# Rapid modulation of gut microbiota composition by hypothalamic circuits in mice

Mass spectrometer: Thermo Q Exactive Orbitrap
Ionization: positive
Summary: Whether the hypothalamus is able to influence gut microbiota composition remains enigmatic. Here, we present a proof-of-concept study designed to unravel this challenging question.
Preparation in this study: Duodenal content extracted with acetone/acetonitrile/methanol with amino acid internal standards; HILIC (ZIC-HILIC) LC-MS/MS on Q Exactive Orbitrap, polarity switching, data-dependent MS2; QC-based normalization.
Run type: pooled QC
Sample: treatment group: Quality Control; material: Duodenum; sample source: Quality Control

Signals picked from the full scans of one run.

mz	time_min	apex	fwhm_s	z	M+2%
486.2911	9.20	2.6e5	13	-	-
187.1077	9.20	2.3e5	55	-	-
213.9827	9.20	2.1e5	58	-	-
285.0467	9.20	1.6e5	13	-	-
184.9328	9.20	1.5e5	16	-	-
167.1178	9.20	9.9e4	75	-	-
225.9594	9.20	9.0e4	16	-	-
170.0923	9.20	7.7e4	26	-	-
169.0971	9.20	6.8e4	45	-	-
107.0603	9.20	6.2e4	32	-	-
152.1070	9.20	5.1e4	55	-	-
141.0658	9.26	1.1e6	13	-	-
713.0662	9.26	8.2e5	10	-	-
120.1055	9.26	7.0e5	13	-	-
711.0692	9.26	6.9e5	10	-	-
715.0631	9.26	6.7e5	10	-	-
120.0977	9.26	6.5e5	13	-	-
338.0498	9.26	3.6e5	10	-	-
717.0600	9.26	3.6e5	10	-	-
340.0467	9.26	3.0e5	10	-	-
181.0375	9.26	2.7e5	13	-	-
88.0635	9.26	2.4e5	10	-	-
124.0999	9.26	2.4e5	16	-	-
300.1996	9.26	2.2e5	19	-	-
331.1970	9.26	2.0e5	19	-	-
140.0817	9.26	1.5e5	52	-	-
120.0674	9.26	1.2e5	13	-	-
502.2868	9.26	1.2e5	16	-	-
138.0674	9.26	1.1e5	26	-	-
117.1023	9.26	1.0e5	19	-	-
326.3048	9.26	5.4e4	19	-	-
86.0963	9.31	8.9e5	19	-	-
144.0654	9.31	5.3e5	13	-	-
60.0810	9.31	4.8e5	52	-	-
121.0990	9.31	4.0e5	16	-	-
129.1021	9.31	2.6e5	16	-	-
352.1861	9.31	2.1e5	26	-	-
172.9562	9.31	1.6e5	32	-	-
226.1184	9.31	1.4e5	58	-	-
357.3551	9.31	1.1e5	52	-	-
444.2812	9.31	1.0e5	16	-	-
84.0443	9.31	9.2e4	78	-	-
179.0637	9.31	7.0e4	75	-	-
166.0723	9.31	6.7e4	33	-	-
92.0368	9.31	6.0e4	36	-	-
202.1185	9.36	1.3e6	19	1	-
61.0399	9.36	1.1e6	23	-	-
281.1492	9.36	8.8e5	10	-	-
383.2284	9.36	6.6e5	26	-	-
357.2127	9.36	4.9e5	39	-	-
297.1440	9.36	4.7e5	23	-	-
318.1476	9.36	4.3e5	10	-	-
243.1336	9.36	3.6e5	19	-	-
401.2389	9.36	3.5e5	20	-	-
371.2283	9.36	3.0e5	16	-	-
430.2656	9.36	2.7e5	13	-	-
126.0549	9.36	2.3e5	42	-	-
363.1690	9.36	2.1e5	13	-	-
344.1633	9.36	2.1e5	13	-	-
180.1017	9.36	1.0e5	52	-	-
513.3023	9.36	1.0e5	32	-	-
421.2106	9.36	8.1e4	13	-	-
250.1282	9.36	7.6e4	26	-	-
95.0635	9.36	7.2e4	36	-	-
81.0644	9.36	6.5e4	75	-	-
83.0681	9.36	6.3e4	49	-	-
358.1964	9.36	6.2e4	19	-	-
212.1393	9.36	5.9e4	36	-	-
145.0970	9.36	4.8e4	19	-	-
334.1854	9.42	1.5e6	16	1	-
217.1545	9.42	8.5e5	13	-	-
74.0601	9.42	7.7e5	16	-	-
167.0484	9.42	6.9e5	10	-	-
176.1644	9.42	6.3e5	16	-	-
304.1862	9.42	5.4e5	36	-	-
477.2817	9.42	5.2e5	13	-	-
150.1124	9.42	1.5e5	16	-	-
407.2283	9.42	1.4e5	10	-	-
271.1396	9.48	5.8e5	13	-	-
128.0817	9.48	5.3e5	13	-	-
434.2064	9.48	5.2e5	16	-	-
111.0553	9.48	3.9e5	42	-	-
446.2601	9.48	3.7e5	23	-	-
129.0658	9.48	2.7e5	58	-	-
131.1623	9.48	1.0e5	52	-	-
442.2656	9.48	8.7e4	16	-	-
212.0737	9.48	8.3e4	13	-	-
181.0971	9.48	6.7e4	55	-	-
140.0705	9.48	5.8e4	23	-	-
222.1487	9.48	4.8e4	52	-	-
182.9850	9.53	1.5e6	61	1	-
456.2810	9.53	8.8e5	13	1	-
215.1388	9.53	7.1e5	29	1	-
377.1848	9.53	7.0e5	10	-	-
423.2597	9.53	5.1e5	23	1	-
373.2440	9.53	4.3e5	10	-	-
614.3505	9.53	4.0e5	10	-	-
190.1072	9.53	3.8e5	10	-	-
88.0393	9.53	3.4e5	96	-	-
397.2441	9.53	3.3e5	23	-	-
330.2019	9.53	3.1e5	23	-	-
171.1492	9.53	2.5e5	86	-	-
417.2339	9.53	2.5e5	29	-	-
346.1965	9.53	2.1e5	16	-	-
599.3887	9.53	2.1e5	16	-	-
461.2598	9.53	1.8e5	29	-	-
391.1977	9.53	1.7e5	20	-	-
143.0814	9.53	1.5e5	94	-	-
160.0968	9.53	1.3e5	20	-	-
344.2273	9.53	1.1e5	55	-	-
174.1123	9.53	1.0e5	32	-	-
151.0964	9.53	1.0e5	32	-	-
141.9582	9.53	9.3e4	33	-	-
527.3181	9.53	8.4e4	13	-	-
97.0396	9.53	5.6e4	29	-	-
75.0553	9.53	5.1e4	58	-	-
118.1205	9.58	1.0e6	10	-	-
295.1284	9.58	6.6e5	13	1	-
286.1756	9.58	4.5e5	42	1	-
164.1281	9.58	4.1e5	10	-	-
127.0864	9.58	1.9e5	55	-	-
589.3409	9.58	1.8e5	13	-	-
460.2760	9.58	1.8e5	26	-	-
322.1425	9.58	1.5e5	13	-	-
338.1704	9.58	1.4e5	23	-	-
440.3364	9.58	1.2e5	81	-	-
456.3168	9.58	1.2e5	13	-	-
613.3544	9.58	1.1e5	20	-	-
174.1276	9.58	7.9e4	75	-	-
142.0862	9.58	7.8e4	32	-	-
73.0767	9.58	7.1e4	36	-	-
100.1120	9.58	6.2e4	32	-	-
147.0763	9.64	1.4e6	16	-	-
387.2233	9.64	1.3e6	13	1	-
73.0841	9.64	1.3e6	13	-	-
136.0426	9.64	6.1e5	10	-	-
247.1286	9.64	6.1e5	16	-	-
159.1127	9.64	5.2e5	13	-	-
123.1027	9.64	5.0e5	13	-	-
644.3611	9.64	3.3e5	16	-	-
318.1653	9.64	2.8e5	16	-	-
292.1319	9.64	2.8e5	26	-	-
416.2499	9.64	2.7e5	26	-	-
380.2286	9.64	2.6e5	10	-	-
403.2181	9.64	2.5e5	13	-	-
396.2238	9.64	2.1e5	10	-	-
132.1061	9.64	2.0e5	45	-	-
447.2233	9.64	1.8e5	26	1	-
96.0807	9.64	1.6e5	13	-	-
125.1066	9.64	1.4e5	23	-	-
382.1963	9.64	1.3e5	23	-	-
122.0599	9.64	9.4e4	58	-	-
93.0448	9.64	9.2e4	62	-	-
181.9881	9.64	9.1e4	26	-	-
358.2162	9.64	9.1e4	32	-	-
474.2910	9.64	8.9e4	39	-	-
432.2794	9.64	8.1e4	49	-	-
502.4976	9.64	7.5e4	65	-	-
152.0497	9.64	7.0e4	45	-	-
152.0583	9.64	6.9e4	23	-	-
425.3370	9.64	6.7e4	55	-	-
169.1334	9.64	6.3e4	26	-	-
222.1345	9.64	5.4e4	39	-	-
186.9809	9.64	5.4e4	23	-	-
178.1224	9.64	5.0e4	29	-	-
520.2763	9.69	2.5e5	13	-	-
234.1528	9.69	1.7e5	16	-	-
431.2490	9.69	1.4e5	19	-	-
703.3178	9.69	1.0e5	16	-	-
557.3283	9.69	7.7e4	16	-	-
166.0975	9.69	5.2e4	52	-	-
316.1863	9.74	1.7e6	13	1	-
359.2282	9.74	9.2e5	16	-	-
272.1601	9.74	7.2e5	13	-	-
336.1583	9.74	5.9e5	13	-	-
613.2816	9.74	5.3e5	13	-	-
472.2761	9.74	5.2e5	13	-	-
376.1860	9.74	3.6e5	26	-	-
361.2074	9.74	3.5e5	45	-	-
399.2710	9.74	3.5e5	19	-	-
242.1496	9.74	3.1e5	13	-	-
458.2605	9.74	2.0e5	16	-	-
486.2913	9.74	1.6e5	16	-	-
490.2866	9.74	1.6e5	13	-	-
167.0814	9.74	9.4e4	19	-	-
180.9897	9.74	9.3e4	39	-	-
152.0817	9.74	9.2e4	42	-	-
441.2165	9.74	8.3e4	19	-	-
400.3204	9.74	6.3e4	58	-	-
279.1336	9.80	1.5e6	13	-	-
280.1289	9.80	1.4e6	16	-	-
104.0706	9.80	1.2e6	103	-	-
116.0818	9.80	8.7e5	13	-	-
148.0603	9.80	6.2e5	13	-	-
139.0502	9.80	3.0e5	33	-	-
334.1964	9.80	2.6e5	16	-	-
371.2646	9.80	2.0e5	19	-	-
184.9854	9.80	1.0e5	42	-	-
332.1701	9.80	8.9e4	13	-	-
415.2656	9.80	8.5e4	13	-	-
